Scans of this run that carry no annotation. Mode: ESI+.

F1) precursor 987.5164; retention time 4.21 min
#1 mz 136.0752 intens 24
#2 mz 169.0970 intens 33
#3 mz 376.1855 intens 85
#4 mz 394.2075 intens 45
#5 mz 473.2370 intens 100
#6 mz 570.2898 intens 71
#7 mz 596.8055 intens 27
#8 mz 667.3414 intens 76
#9 mz 861.4448 intens 86
#10 mz 862.4492 intens 40

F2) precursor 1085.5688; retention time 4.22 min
#1 mz 279.1341 intens 100
#2 mz 548.2833 intens 24
#3 mz 596.8088 intens 41
#4 mz 597.3098 intens 19
#5 mz 835.4339 intens 18
#6 mz 982.5198 intens 28
#7 mz 983.0186 intens 29
#8 mz 1079.5707 intens 46
#9 mz 1080.0768 intens 52
#10 mz 1080.5741 intens 28

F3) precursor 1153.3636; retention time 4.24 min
#1 mz 70.0658 intens 7
#2 mz 279.1364 intens 100
#3 mz 280.1390 intens 17
#4 mz 544.2799 intens 9
#5 mz 835.4390 intens 10
#6 mz 982.5302 intens 8
#7 mz 983.0311 intens 8
#8 mz 1079.5844 intens 13
#9 mz 1080.0819 intens 16
#10 mz 1080.5868 intens 11

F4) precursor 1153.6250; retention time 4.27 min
#1 mz 279.1387 intens 100
#2 mz 280.1419 intens 16
#3 mz 544.2842 intens 10
#4 mz 662.3741 intens 7
#5 mz 835.4445 intens 11
#6 mz 982.5389 intens 7
#7 mz 983.0403 intens 8
#8 mz 1079.5940 intens 12
#9 mz 1080.0928 intens 14
#10 mz 1080.5938 intens 11

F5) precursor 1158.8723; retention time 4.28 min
#1 mz 70.0668 intens 9
#2 mz 279.1388 intens 100
#3 mz 280.1407 intens 16
#4 mz 544.2834 intens 10
#5 mz 835.4442 intens 8
#6 mz 983.0427 intens 7
#7 mz 1079.5934 intens 11
#8 mz 1080.0964 intens 13
#9 mz 1080.5947 intens 10
#10 mz 1158.8734 intens 70

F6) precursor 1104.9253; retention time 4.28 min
#1 mz 279.1391 intens 24
#2 mz 376.1929 intens 92
#3 mz 473.2467 intens 100
#4 mz 474.2493 intens 27
#5 mz 570.3002 intens 65
#6 mz 667.3539 intens 61
#7 mz 668.3582 intens 24
#8 mz 818.1067 intens 22
#9 mz 861.4628 intens 71
#10 mz 862.4656 intens 36

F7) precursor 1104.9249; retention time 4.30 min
#1 mz 279.1393 intens 26
#2 mz 376.1931 intens 92
#3 mz 473.2469 intens 100
#4 mz 474.2495 intens 26
#5 mz 570.3002 intens 61
#6 mz 571.3044 intens 19
#7 mz 667.3547 intens 56
#8 mz 668.3585 intens 21
#9 mz 861.4623 intens 61
#10 mz 862.4653 intens 31

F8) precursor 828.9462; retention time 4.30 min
#1 mz 195.1165 intens 42
#2 mz 279.1385 intens 61
#3 mz 302.1548 intens 41
#4 mz 323.1769 intens 34
#5 mz 376.1921 intens 100
#6 mz 473.2475 intens 93
#7 mz 570.3005 intens 56
#8 mz 667.3551 intens 78
#9 mz 714.3903 intens 79
#10 mz 714.8926 intens 59

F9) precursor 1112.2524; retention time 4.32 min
#1 mz 279.1393 intens 19
#2 mz 376.1928 intens 70
#3 mz 473.2468 intens 71
#4 mz 474.2506 intens 20
#5 mz 570.3016 intens 40
#6 mz 667.3544 intens 41
#7 mz 668.3552 intens 17
#8 mz 861.4635 intens 52
#9 mz 862.4662 intens 24
#10 mz 1112.2531 intens 100

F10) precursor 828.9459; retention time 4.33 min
#1 mz 195.1165 intens 34
#2 mz 279.1383 intens 59
#3 mz 302.1543 intens 39
#4 mz 323.1771 intens 29
#5 mz 376.1931 intens 100
#6 mz 473.2467 intens 85
#7 mz 570.3005 intens 47
#8 mz 667.3513 intens 60
#9 mz 714.3901 intens 79
#10 mz 714.8934 intens 49

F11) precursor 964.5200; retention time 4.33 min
#1 mz 279.1380 intens 38
#2 mz 323.1754 intens 26
#3 mz 376.1931 intens 100
#4 mz 473.2458 intens 76
#5 mz 474.2527 intens 42
#6 mz 570.3006 intens 57
#7 mz 667.3522 intens 63
#8 mz 668.3545 intens 24
#9 mz 861.4630 intens 61
#10 mz 862.4634 intens 29

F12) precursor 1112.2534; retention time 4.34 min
#1 mz 279.1378 intens 21
#2 mz 376.1928 intens 81
#3 mz 473.2467 intens 77
#4 mz 474.2494 intens 21
#5 mz 570.3007 intens 52
#6 mz 667.3538 intens 65
#7 mz 668.3580 intens 25
#8 mz 861.4599 intens 84
#9 mz 862.4650 intens 39
#10 mz 1112.2528 intens 100

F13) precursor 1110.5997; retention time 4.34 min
#1 mz 279.1391 intens 20
#2 mz 376.1922 intens 73
#3 mz 473.2462 intens 99
#4 mz 474.2495 intens 26
#5 mz 570.3012 intens 57
#6 mz 571.3061 intens 22
#7 mz 667.3553 intens 70
#8 mz 668.3570 intens 32
#9 mz 861.4625 intens 100
#10 mz 862.4649 intens 44

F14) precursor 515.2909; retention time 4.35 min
#1 mz 185.0463 intens 6
#2 mz 353.2350 intens 100
#3 mz 354.2393 intens 17
#4 mz 515.2905 intens 57

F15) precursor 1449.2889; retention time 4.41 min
#1 mz 438.2424 intens 23
#2 mz 535.2963 intens 39
#3 mz 536.2994 intens 12
#4 mz 614.3389 intens 15
#5 mz 632.3503 intens 28
#6 mz 633.3529 intens 9
#7 mz 729.4037 intens 100
#8 mz 730.4070 intens 41
#9 mz 731.4089 intens 10
#10 mz 876.4747 intens 11

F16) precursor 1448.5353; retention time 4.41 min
#1 mz 438.2422 intens 23
#2 mz 535.2961 intens 38
#3 mz 536.2986 intens 12
#4 mz 614.3394 intens 14
#5 mz 632.3505 intens 26
#6 mz 633.3535 intens 9
#7 mz 729.4039 intens 100
#8 mz 730.4073 intens 40
#9 mz 731.4094 intens 11
#10 mz 876.4742 intens 11

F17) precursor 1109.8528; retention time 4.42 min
#1 mz 226.1231 intens 24
#2 mz 438.2440 intens 56
#3 mz 535.2967 intens 58
#4 mz 596.8200 intens 30
#5 mz 614.3391 intens 30
#6 mz 632.3514 intens 38
#7 mz 729.4028 intens 100
#8 mz 730.4058 intens 34
#9 mz 1095.5769 intens 77
#10 mz 1096.5835 intens 44

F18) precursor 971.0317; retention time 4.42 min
#1 mz 195.1164 intens 63
#2 mz 438.2416 intens 76
#3 mz 535.2960 intens 80
#4 mz 662.3730 intens 55
#5 mz 714.3907 intens 66
#6 mz 729.4042 intens 100
#7 mz 875.4753 intens 92
#8 mz 875.9770 intens 98
#9 mz 876.4762 intens 83
#10 mz 941.0298 intens 60

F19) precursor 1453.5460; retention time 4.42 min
#1 mz 438.2423 intens 25
#2 mz 535.2968 intens 41
#3 mz 536.2990 intens 16
#4 mz 614.3394 intens 15
#5 mz 632.3502 intens 28
#6 mz 633.3533 intens 12
#7 mz 729.4036 intens 100
#8 mz 730.4069 intens 51
#9 mz 731.4100 intens 16
#10 mz 876.4758 intens 10

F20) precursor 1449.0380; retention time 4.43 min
#1 mz 438.2423 intens 23
#2 mz 535.2964 intens 41
#3 mz 536.2990 intens 13
#4 mz 614.3393 intens 15
#5 mz 632.3500 intens 28
#6 mz 633.3530 intens 10
#7 mz 729.4037 intens 100
#8 mz 730.4069 intens 41
#9 mz 731.4084 intens 10
#10 mz 876.4737 intens 11

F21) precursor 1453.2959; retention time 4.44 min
#1 mz 438.2421 intens 27
#2 mz 535.2958 intens 43
#3 mz 536.2989 intens 16
#4 mz 614.3380 intens 15
#5 mz 632.3499 intens 29
#6 mz 633.3525 intens 13
#7 mz 729.4033 intens 100
#8 mz 730.4064 intens 50
#9 mz 731.4091 intens 15
#10 mz 876.4726 intens 11

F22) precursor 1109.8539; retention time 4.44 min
#1 mz 438.2427 intens 60
#2 mz 535.2960 intens 72
#3 mz 557.3142 intens 28
#4 mz 596.8215 intens 25
#5 mz 614.3365 intens 28
#6 mz 632.3496 intens 45
#7 mz 729.4037 intens 100
#8 mz 730.4067 intens 42
#9 mz 1095.5758 intens 80
#10 mz 1096.5787 intens 53

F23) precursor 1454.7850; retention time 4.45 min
#1 mz 438.2419 intens 25
#2 mz 535.2961 intens 41
#3 mz 536.2973 intens 12
#4 mz 614.3375 intens 16
#5 mz 632.3494 intens 29
#6 mz 729.4033 intens 100
#7 mz 730.4058 intens 49
#8 mz 731.4116 intens 13
#9 mz 876.4744 intens 13
#10 mz 1454.7823 intens 54

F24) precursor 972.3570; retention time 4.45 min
#1 mz 195.1166 intens 68
#2 mz 279.1392 intens 64
#3 mz 438.2410 intens 78
#4 mz 535.2958 intens 83
#5 mz 632.3503 intens 62
#6 mz 714.3904 intens 69
#7 mz 729.4039 intens 100
#8 mz 875.4739 intens 96
#9 mz 875.9752 intens 96
#10 mz 876.4780 intens 71

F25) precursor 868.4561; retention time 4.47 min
#1 mz 136.0777 intens 27
#2 mz 279.1377 intens 48
#3 mz 302.1570 intens 30
#4 mz 323.1769 intens 28
#5 mz 376.1921 intens 100
#6 mz 473.2456 intens 81
#7 mz 570.3040 intens 38
#8 mz 667.3516 intens 52
#9 mz 696.3820 intens 75
#10 mz 861.4588 intens 37

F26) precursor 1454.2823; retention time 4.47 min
#1 mz 438.2424 intens 23
#2 mz 535.2944 intens 39
#3 mz 536.2977 intens 16
#4 mz 614.3363 intens 15
#5 mz 632.3494 intens 28
#6 mz 729.4022 intens 100
#7 mz 730.4056 intens 47
#8 mz 731.4086 intens 16
#9 mz 876.4736 intens 11
#10 mz 1454.2804 intens 40

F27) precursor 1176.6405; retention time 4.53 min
#1 mz 195.1168 intens 15
#2 mz 323.1761 intens 19
#3 mz 438.2397 intens 44
#4 mz 535.2952 intens 59
#5 mz 536.2986 intens 17
#6 mz 614.3363 intens 29
#7 mz 632.3499 intens 34
#8 mz 729.4023 intens 100
#9 mz 730.4041 intens 43
#10 mz 876.4665 intens 16

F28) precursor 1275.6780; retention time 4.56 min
#1 mz 438.2399 intens 43
#2 mz 535.2944 intens 60
#3 mz 696.3800 intens 95
#4 mz 729.4025 intens 93
#5 mz 730.4062 intens 40
#6 mz 1057.2329 intens 39
#7 mz 1121.6021 intens 75
#8 mz 1121.9374 intens 100
#9 mz 1122.2715 intens 72
#10 mz 1122.6050 intens 44

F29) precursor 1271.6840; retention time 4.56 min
#1 mz 438.2415 intens 39
#2 mz 535.2949 intens 52
#3 mz 632.3481 intens 31
#4 mz 696.3802 intens 63
#5 mz 729.4031 intens 100
#6 mz 730.4066 intens 41
#7 mz 1121.2705 intens 25
#8 mz 1121.6040 intens 44
#9 mz 1121.9381 intens 43
#10 mz 1122.2709 intens 34

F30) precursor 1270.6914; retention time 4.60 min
#1 mz 438.2405 intens 55
#2 mz 535.2955 intens 59
#3 mz 632.3484 intens 35
#4 mz 696.3781 intens 51
#5 mz 729.4028 intens 100
#6 mz 730.4039 intens 45
#7 mz 1024.5375 intens 25
#8 mz 1121.6033 intens 36
#9 mz 1121.9362 intens 31
#10 mz 1122.2731 intens 30

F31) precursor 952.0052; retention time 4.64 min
#1 mz 86.0980 intens 14
#2 mz 110.0736 intens 16
#3 mz 120.0830 intens 48
#4 mz 129.1048 intens 12
#5 mz 136.0781 intens 100
#6 mz 201.1264 intens 12
#7 mz 212.1069 intens 14
#8 mz 279.1028 intens 13
#9 mz 718.3422 intens 14
#10 mz 774.8845 intens 14

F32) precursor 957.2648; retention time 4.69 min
#1 mz 86.0981 intens 14
#2 mz 110.0725 intens 13
#3 mz 120.0833 intens 52
#4 mz 129.1043 intens 12
#5 mz 136.0781 intens 100
#6 mz 159.0847 intens 8
#7 mz 187.0763 intens 9
#8 mz 201.1264 intens 13
#9 mz 212.1069 intens 16
#10 mz 279.1030 intens 12

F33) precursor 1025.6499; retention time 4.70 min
#1 mz 86.0975 intens 22
#2 mz 110.0737 intens 21
#3 mz 120.0829 intens 61
#4 mz 129.1049 intens 15
#5 mz 136.0780 intens 100
#6 mz 201.1260 intens 13
#7 mz 212.1061 intens 22
#8 mz 279.1040 intens 15
#9 mz 297.1960 intens 16
#10 mz 325.1913 intens 13

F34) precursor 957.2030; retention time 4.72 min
#1 mz 86.0978 intens 16
#2 mz 110.0738 intens 18
#3 mz 120.0827 intens 55
#4 mz 129.1054 intens 16
#5 mz 136.0779 intens 100
#6 mz 201.1274 intens 12
#7 mz 212.1080 intens 14
#8 mz 279.1029 intens 13
#9 mz 297.1960 intens 12
#10 mz 718.3442 intens 9

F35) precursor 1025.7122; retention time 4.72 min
#1 mz 86.0979 intens 28
#2 mz 110.0734 intens 19
#3 mz 120.0827 intens 48
#4 mz 129.1054 intens 14
#5 mz 136.0779 intens 100
#6 mz 199.1851 intens 10
#7 mz 212.1075 intens 23
#8 mz 279.1023 intens 10
#9 mz 297.1985 intens 20
#10 mz 774.8882 intens 10

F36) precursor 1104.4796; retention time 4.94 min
#1 mz 86.0980 intens 36
#2 mz 120.0827 intens 58
#3 mz 130.0678 intens 30
#4 mz 136.0783 intens 100
#5 mz 159.0941 intens 47
#6 mz 199.1841 intens 26
#7 mz 226.1213 intens 20
#8 mz 246.1280 intens 20
#9 mz 257.0977 intens 22
#10 mz 274.1233 intens 24

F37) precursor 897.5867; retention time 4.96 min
#1 mz 86.0979 intens 16
#2 mz 110.0743 intens 14
#3 mz 119.0521 intens 7
#4 mz 120.0828 intens 69
#5 mz 129.1045 intens 11
#6 mz 130.0687 intens 8
#7 mz 136.0783 intens 100
#8 mz 159.0938 intens 19
#9 mz 201.1280 intens 14
#10 mz 212.1056 intens 8

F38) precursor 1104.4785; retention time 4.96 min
#1 mz 86.0988 intens 30
#2 mz 120.0827 intens 75
#3 mz 129.1046 intens 24
#4 mz 130.0677 intens 33
#5 mz 136.0791 intens 100
#6 mz 156.0835 intens 21
#7 mz 159.0942 intens 54
#8 mz 199.1842 intens 26
#9 mz 212.1068 intens 24
#10 mz 274.1223 intens 23

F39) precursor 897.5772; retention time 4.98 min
#1 mz 86.0983 intens 19
#2 mz 110.0737 intens 15
#3 mz 120.0826 intens 67
#4 mz 129.1043 intens 18
#5 mz 130.0681 intens 12
#6 mz 136.0778 intens 100
#7 mz 137.0807 intens 12
#8 mz 159.0930 intens 22
#9 mz 201.1264 intens 12
#10 mz 229.1229 intens 9

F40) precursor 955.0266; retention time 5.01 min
#1 mz 86.0984 intens 12
#2 mz 110.0731 intens 9
#3 mz 119.0508 intens 7
#4 mz 120.0828 intens 47
#5 mz 129.1043 intens 11
#6 mz 136.0780 intens 100
#7 mz 159.0933 intens 13
#8 mz 212.1067 intens 8
#9 mz 274.1229 intens 9
#10 mz 612.7975 intens 6

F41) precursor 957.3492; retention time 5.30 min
#1 mz 86.0974 intens 14
#2 mz 119.0497 intens 10
#3 mz 120.0830 intens 61
#4 mz 129.1042 intens 13
#5 mz 130.0676 intens 17
#6 mz 136.0779 intens 100
#7 mz 159.0927 intens 23
#8 mz 170.0624 intens 13
#9 mz 226.1203 intens 11
#10 mz 257.0963 intens 10

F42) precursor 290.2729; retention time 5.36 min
#1 mz 88.0771 intens 19
#2 mz 110.0723 intens 7
#3 mz 118.0900 intens 11
#4 mz 145.0320 intens 16
#5 mz 176.1207 intens 7
#6 mz 177.0570 intens 14
#7 mz 242.2510 intens 100
#8 mz 243.2553 intens 15
#9 mz 272.2609 intens 8
#10 mz 290.2731 intens 34

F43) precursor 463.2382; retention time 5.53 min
#1 mz 141.0202 intens 44
#2 mz 165.0948 intens 16
#3 mz 191.1094 intens 100
#4 mz 192.1109 intens 26
#5 mz 203.1104 intens 11
#6 mz 205.1251 intens 63
#7 mz 217.1275 intens 58
#8 mz 245.1578 intens 13
#9 mz 285.1897 intens 14
#10 mz 287.2042 intens 36

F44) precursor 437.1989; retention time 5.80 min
#1 mz 135.0026 intens 1
#2 mz 169.0516 intens 1
#3 mz 259.0969 intens 1
#4 mz 303.1250 intens 18
#5 mz 304.1269 intens 2
#6 mz 308.9880 intens 1
#7 mz 437.1986 intens 100

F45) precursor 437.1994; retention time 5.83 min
#1 mz 135.0036 intens 1
#2 mz 169.0503 intens 2
#3 mz 259.0950 intens 2
#4 mz 280.9936 intens 1
#5 mz 303.1240 intens 15
#6 mz 304.1279 intens 2
#7 mz 437.1988 intens 100

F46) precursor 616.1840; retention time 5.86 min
#1 mz 393.9707 intens 5
#2 mz 413.9851 intens 7
#3 mz 455.9937 intens 5
#4 mz 477.9965 intens 5
#5 mz 540.0118 intens 11
#6 mz 557.1730 intens 41
#7 mz 558.0220 intens 9
#8 mz 558.1771 intens 19
#9 mz 614.1957 intens 9
#10 mz 616.1835 intens 100

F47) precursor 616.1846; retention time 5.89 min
#1 mz 393.9779 intens 5
#2 mz 413.9845 intens 3
#3 mz 475.9970 intens 5
#4 mz 477.9965 intens 6
#5 mz 540.0056 intens 11
#6 mz 557.1711 intens 43
#7 mz 558.0207 intens 9
#8 mz 558.1744 intens 14
#9 mz 614.1865 intens 11
#10 mz 616.1852 intens 100

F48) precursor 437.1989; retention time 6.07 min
#1 mz 119.0862 intens 1
#2 mz 135.0044 intens 1
#3 mz 166.0426 intens 1
#4 mz 169.0499 intens 1
#5 mz 259.0996 intens 2
#6 mz 303.1248 intens 13
#7 mz 304.1256 intens 3
#8 mz 437.1985 intens 100

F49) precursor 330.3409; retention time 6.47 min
#1 mz 102.0932 intens 5
#2 mz 105.0334 intens 4
#3 mz 106.0882 intens 8
#4 mz 312.3313 intens 10
#5 mz 330.3398 intens 100

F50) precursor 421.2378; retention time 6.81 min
#1 mz 141.0916 intens 8
#2 mz 146.9836 intens 55
#3 mz 203.0472 intens 13
#4 mz 221.0572 intens 30
#5 mz 321.1478 intens 90
#6 mz 322.1502 intens 7
#7 mz 351.1921 intens 9
#8 mz 365.2102 intens 8
#9 mz 419.1880 intens 38
#10 mz 421.2386 intens 100

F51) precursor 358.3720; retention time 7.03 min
#1 mz 88.0774 intens 9
#2 mz 102.0929 intens 4
#3 mz 106.0864 intens 5
#4 mz 340.3622 intens 13
#5 mz 341.3686 intens 5
#6 mz 358.3734 intens 100

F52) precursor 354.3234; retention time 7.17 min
#1 mz 82.0675 intens 6
#2 mz 86.0963 intens 5
#3 mz 96.0849 intens 4
#4 mz 98.9856 intens 4
#5 mz 125.0015 intens 36
#6 mz 184.0757 intens 100
#7 mz 185.0807 intens 6
#8 mz 230.1405 intens 4
#9 mz 264.2712 intens 60
#10 mz 265.2768 intens 9

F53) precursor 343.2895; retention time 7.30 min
#1 mz 86.0976 intens 13
#2 mz 96.0791 intens 5
#3 mz 125.0014 intens 37
#4 mz 184.0762 intens 100
#5 mz 185.0777 intens 5
#6 mz 264.2723 intens 60
#7 mz 265.2790 intens 13

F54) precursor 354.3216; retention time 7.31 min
#1 mz 86.0963 intens 7
#2 mz 98.9855 intens 3
#3 mz 125.0015 intens 18
#4 mz 184.0759 intens 100
#5 mz 185.0800 intens 4
#6 mz 256.2664 intens 3
#7 mz 264.2728 intens 58
#8 mz 265.2751 intens 16

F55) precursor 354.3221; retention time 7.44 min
#1 mz 82.0673 intens 4
#2 mz 86.0964 intens 14
#3 mz 96.0819 intens 5
#4 mz 125.0017 intens 23
#5 mz 135.0039 intens 3
#6 mz 184.0758 intens 100
#7 mz 185.0809 intens 5
#8 mz 256.2667 intens 4
#9 mz 264.2720 intens 66
#10 mz 265.2748 intens 10

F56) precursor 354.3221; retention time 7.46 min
#1 mz 82.0651 intens 5
#2 mz 86.0979 intens 10
#3 mz 125.0022 intens 24
#4 mz 184.0760 intens 100
#5 mz 185.0784 intens 5
#6 mz 256.2668 intens 5
#7 mz 264.2718 intens 65
#8 mz 265.2745 intens 14

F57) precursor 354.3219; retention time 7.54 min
#1 mz 82.0674 intens 6
#2 mz 86.0973 intens 9
#3 mz 87.0978 intens 3
#4 mz 125.0018 intens 23
#5 mz 184.0762 intens 100
#6 mz 185.0795 intens 10
#7 mz 264.2722 intens 81
#8 mz 265.2763 intens 15
#9 mz 266.2784 intens 3

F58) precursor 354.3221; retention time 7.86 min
#1 mz 82.0675 intens 5
#2 mz 86.0980 intens 11
#3 mz 113.0794 intens 5
#4 mz 125.0010 intens 23
#5 mz 184.0758 intens 100
#6 mz 230.1390 intens 5
#7 mz 264.2730 intens 93
#8 mz 265.2772 intens 8

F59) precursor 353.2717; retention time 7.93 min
#1 mz 82.0659 intens 6
#2 mz 86.0952 intens 9
#3 mz 96.0835 intens 7
#4 mz 125.0024 intens 24
#5 mz 143.0113 intens 6
#6 mz 184.0757 intens 100
#7 mz 185.0778 intens 13
#8 mz 230.1429 intens 8
#9 mz 264.2718 intens 66
#10 mz 265.2763 intens 14

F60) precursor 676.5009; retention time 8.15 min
#1 mz 184.0749 intens 100
#2 mz 237.2257 intens 8
#3 mz 280.2646 intens 8
#4 mz 311.2604 intens 12
#5 mz 312.2622 intens 7
#6 mz 313.2762 intens 5
#7 mz 535.4772 intens 93
#8 mz 536.4856 intens 44
#9 mz 537.4988 intens 12
#10 mz 538.5123 intens 9

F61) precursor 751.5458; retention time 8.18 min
#1 mz 184.0756 intens 100
#2 mz 185.0814 intens 4
#3 mz 359.2617 intens 13
#4 mz 392.2947 intens 3
#5 mz 611.5428 intens 11
#6 mz 705.4882 intens 4
#7 mz 748.5240 intens 4
#8 mz 748.6260 intens 4
#9 mz 749.5342 intens 7
#10 mz 751.5378 intens 25

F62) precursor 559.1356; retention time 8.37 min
#1 mz 223.0651 intens 6
#2 mz 224.0655 intens 4
#3 mz 225.0614 intens 5
#4 mz 281.0547 intens 4
#5 mz 283.0512 intens 4
#6 mz 299.0640 intens 4
#7 mz 301.0613 intens 5
#8 mz 355.0717 intens 4
#9 mz 357.0698 intens 14
#10 mz 559.1354 intens 100

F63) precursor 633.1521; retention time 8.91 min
#1 mz 223.0672 intens 7
#2 mz 225.0616 intens 5
#3 mz 283.0538 intens 5
#4 mz 299.0646 intens 6
#5 mz 301.0643 intens 5
#6 mz 355.0734 intens 8
#7 mz 356.0759 intens 6
#8 mz 357.0701 intens 20
#9 mz 373.1027 intens 4
#10 mz 633.1539 intens 100

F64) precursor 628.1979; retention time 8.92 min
#1 mz 223.0658 intens 37
#2 mz 225.0452 intens 21
#3 mz 281.0548 intens 17
#4 mz 285.0117 intens 31
#5 mz 299.0651 intens 35
#6 mz 355.0730 intens 100
#7 mz 356.0734 intens 33
#8 mz 357.0710 intens 17
#9 mz 359.0312 intens 18
#10 mz 371.1044 intens 19

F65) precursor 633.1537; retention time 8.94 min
#1 mz 223.0657 intens 9
#2 mz 224.0685 intens 6
#3 mz 225.0616 intens 7
#4 mz 285.0131 intens 6
#5 mz 287.0130 intens 7
#6 mz 299.0639 intens 6
#7 mz 355.0717 intens 9
#8 mz 356.0745 intens 9
#9 mz 357.0728 intens 20
#10 mz 633.1537 intens 100

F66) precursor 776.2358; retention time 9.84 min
#1 mz 184.0748 intens 61
#2 mz 223.0653 intens 31
#3 mz 281.0526 intens 19
#4 mz 285.0116 intens 22
#5 mz 299.0636 intens 42
#6 mz 355.0724 intens 100
#7 mz 356.0733 intens 35
#8 mz 359.0306 intens 32
#9 mz 371.1032 intens 27
#10 mz 429.0914 intens 20

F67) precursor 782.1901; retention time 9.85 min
#1 mz 184.0755 intens 57
#2 mz 223.0647 intens 5
#3 mz 299.0647 intens 6
#4 mz 355.0723 intens 8
#5 mz 356.0706 intens 11
#6 mz 357.0697 intens 18
#7 mz 358.0715 intens 8
#8 mz 359.0688 intens 4
#9 mz 373.1012 intens 5
#10 mz 782.1911 intens 100

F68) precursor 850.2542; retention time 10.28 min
#1 mz 223.0644 intens 24
#2 mz 285.0126 intens 20
#3 mz 299.0624 intens 33
#4 mz 341.0210 intens 19
#5 mz 355.0722 intens 100
#6 mz 356.0728 intens 40
#7 mz 357.0718 intens 16
#8 mz 359.0292 intens 23
#9 mz 371.1037 intens 35
#10 mz 429.0898 intens 20

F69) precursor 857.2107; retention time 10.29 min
#1 mz 184.0763 intens 11
#2 mz 357.0671 intens 13
#3 mz 678.6802 intens 23
#4 mz 688.6317 intens 10
#5 mz 696.6901 intens 16
#6 mz 718.4749 intens 25
#7 mz 719.4841 intens 17
#8 mz 796.5240 intens 13
#9 mz 855.2091 intens 100
#10 mz 857.2081 intens 69

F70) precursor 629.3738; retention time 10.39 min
#1 mz 123.0825 intens 1
#2 mz 181.0834 intens 1
#3 mz 223.0648 intens 2
#4 mz 264.2686 intens 3
#5 mz 571.5137 intens 1
#6 mz 585.5381 intens 6
#7 mz 586.5327 intens 4
#8 mz 627.5306 intens 3
#9 mz 629.3748 intens 100

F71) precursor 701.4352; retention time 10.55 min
#1 mz 645.3698 intens 100
#2 mz 646.3728 intens 41
#3 mz 647.3792 intens 11

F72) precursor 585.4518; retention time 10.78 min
#1 mz 209.0824 intens 6
#2 mz 237.1125 intens 6
#3 mz 365.1111 intens 11
#4 mz 558.0212 intens 8
#5 mz 583.2703 intens 6
#6 mz 585.4479 intens 100

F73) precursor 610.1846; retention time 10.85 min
#1 mz 149.0461 intens 24
#2 mz 221.0845 intens 26
#3 mz 239.0969 intens 34
#4 mz 267.0013 intens 23
#5 mz 281.0527 intens 17
#6 mz 285.0098 intens 40
#7 mz 299.0645 intens 37
#8 mz 355.0711 intens 100
#9 mz 356.0721 intens 33
#10 mz 357.0674 intens 21

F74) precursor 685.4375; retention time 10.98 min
#1 mz 685.4377 intens 100

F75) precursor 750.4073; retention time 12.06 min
#1 mz 361.2738 intens 12
#2 mz 709.3813 intens 100
#3 mz 710.3829 intens 49
#4 mz 711.3813 intens 51
#5 mz 712.3828 intens 21
#6 mz 713.3837 intens 3

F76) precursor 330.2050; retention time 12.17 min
#1 mz 124.0881 intens 55
#2 mz 125.0920 intens 9
#3 mz 148.0870 intens 24
#4 mz 165.1139 intens 100
#5 mz 166.1006 intens 17
#6 mz 189.1127 intens 12
#7 mz 207.1250 intens 21
#8 mz 218.8681 intens 11
#9 mz 230.1429 intens 14
#10 mz 254.8754 intens 13

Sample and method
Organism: Homo sapiens
Mass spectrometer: maXis
Study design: Saliva from ten healthy volunteers was collected at nine time points over a day, with some time points taken before and after tooth brushing. The study profiles saliva metabolite variation over time and with brushing.
Method: Vials
Time: time point 8
Material: saliva
Extract: methanol
Project: SEED - Saliva Metabolomics
Keywords: SEED, Saliva
MassIVE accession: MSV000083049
